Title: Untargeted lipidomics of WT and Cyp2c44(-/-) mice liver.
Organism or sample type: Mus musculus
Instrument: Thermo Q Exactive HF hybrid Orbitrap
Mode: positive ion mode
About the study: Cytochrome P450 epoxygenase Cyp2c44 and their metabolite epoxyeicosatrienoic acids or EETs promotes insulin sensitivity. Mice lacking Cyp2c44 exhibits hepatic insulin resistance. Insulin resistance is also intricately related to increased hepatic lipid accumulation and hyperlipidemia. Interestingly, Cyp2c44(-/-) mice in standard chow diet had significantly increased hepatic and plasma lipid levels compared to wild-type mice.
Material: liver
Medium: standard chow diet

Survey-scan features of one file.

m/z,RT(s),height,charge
402.212,93,4.3e6,-
215.128,93,3.1e6,-
439.230,93,2.6e6,-
392.191,93,2.3e6,-
251.185,93,2.1e6,-
439.193,93,1.9e6,-
211.096,93,1.6e6,-
460.217,93,1.5e6,-
371.168,93,1.4e6,-
386.181,93,1.3e6,-
213.207,93,1.2e6,-
506.224,93,1.0e6,-
202.143,93,1.0e6,-
462.233,94,3.7e6,-
520.275,94,2.8e6,-
298.165,94,2.4e6,-
401.216,94,2.4e6,-
303.180,94,2.1e6,-
265.143,94,1.8e6,-
448.217,94,1.7e6,-
317.195,94,1.7e6,-
518.260,94,1.5e6,-
231.123,94,1.2e6,-
473.235,94,1.1e6,-
517.261,94,1.1e6,-
446.201,94,9.5e5,-
422.202,94,9.0e5,-
239.128,95,8.1e6,1
387.199,95,5.8e6,-
314.159,95,5.8e6,-
372.201,95,5.5e6,-
388.196,95,5.3e6,1
325.163,95,4.9e6,-
422.238,95,4.9e6,-
299.149,95,4.3e6,-
406.207,95,4.2e6,-
382.243,95,3.9e6,-
203.223,95,3.7e6,-
374.180,95,3.6e6,-
357.191,95,3.5e6,-
